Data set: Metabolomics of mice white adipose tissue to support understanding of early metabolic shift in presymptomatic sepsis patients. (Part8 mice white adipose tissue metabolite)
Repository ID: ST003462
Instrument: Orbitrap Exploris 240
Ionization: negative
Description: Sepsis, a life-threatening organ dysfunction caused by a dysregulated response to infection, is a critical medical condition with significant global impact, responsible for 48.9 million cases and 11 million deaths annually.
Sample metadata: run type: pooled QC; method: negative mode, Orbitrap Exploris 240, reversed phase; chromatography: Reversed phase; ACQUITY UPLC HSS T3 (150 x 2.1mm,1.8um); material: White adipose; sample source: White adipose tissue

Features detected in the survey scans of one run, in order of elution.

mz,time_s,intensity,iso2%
141.868,803,3.2e4,-
175.962,803,5.6e4,-
132.923,803,4.0e4,-
212.921,804,4.5e4,-
284.878,804,3.7e4,-
258.890,804,3.4e4,-
193.997,804,3.1e4,-
260.902,804,3.6e4,-
204.974,804,3.4e4,-
199.887,805,4.3e4,-
157.863,805,4.0e4,-
124.891,806,3.5e4,-
790.695,806,3.2e4,-
778.710,806,3.0e4,-
327.831,806,4.6e4,-
365.884,806,4.2e4,-
538.801,806,3.8e4,-
89.941,806,3.6e4,-
414.851,806,3.4e4,-
324.908,806,3.2e4,-
446.832,806,3.2e4,-
186.934,807,3.9e4,-
494.816,807,3.2e4,-
219.951,808,1.0e5,-
176.949,808,3.1e4,-
346.863,808,3.5e4,-
348.839,808,3.2e4,-
517.779,808,3.1e4,-
248.922,809,3.4e4,-
223.901,810,1.2e5,-
333.864,810,3.5e4,-
187.097,810,3.1e4,-
104.929,810,4.6e4,-
223.951,811,4.1e4,-
450.842,811,3.3e4,-
343.893,811,3.0e4,-
200.859,812,7.3e4,-
147.947,812,4.1e4,-
486.786,812,4.5e4,-
330.899,812,4.0e4,-
276.896,812,3.7e4,-
407.879,812,3.6e4,-
355.849,812,3.5e4,-
463.891,812,3.3e4,-
147.935,812,3.1e4,-
624.708,812,3.1e4,-
394.817,813,3.0e4,-
102.933,814,9.9e4,-
747.692,814,4.3e4,-
221.843,814,3.4e4,-
214.880,814,3.2e4,-
553.876,814,3.2e4,-
340.203,814,3.7e4,-
275.880,814,3.3e4,-
756.741,814,3.2e4,-
83.931,816,5.4e4,-
241.914,816,4.8e4,-
342.854,816,4.4e4,-
114.949,816,3.7e4,-
165.894,816,3.6e4,-
257.919,816,4.7e4,-
748.725,818,3.7e4,-
102.934,818,6.3e4,-
304.915,818,5.0e4,-
330.899,818,3.0e4,-
233.890,819,5.2e4,-
146.884,819,3.7e4,-
328.891,819,3.3e4,-
357.922,820,3.7e4,-
238.858,820,3.5e4,-
320.834,820,3.3e4,-
159.887,820,3.3e4,-
517.779,820,3.2e4,-
162.934,820,3.2e4,-
187.873,820,3.2e4,-
464.163,821,3.3e4,-
468.816,821,3.2e4,-
117.000,821,3.1e4,-
174.952,822,4.3e4,-
297.925,822,3.9e4,-
182.902,822,3.9e4,-
178.961,822,3.8e4,-
251.914,822,3.6e4,-
641.777,822,3.5e4,-
186.853,822,3.2e4,-
142.929,822,3.1e4,-
199.887,822,4.0e4,-
519.778,822,3.8e4,-
669.749,822,3.6e4,-
496.790,822,3.2e4,-
219.951,823,9.9e4,-
102.934,823,7.0e4,-
498.785,823,4.2e4,-
398.887,823,3.8e4,-
372.901,824,4.3e4,-
132.923,824,3.1e4,-
306.908,824,3.3e4,-
256.868,825,3.7e4,-
134.875,825,3.3e4,-
365.884,826,4.0e4,-
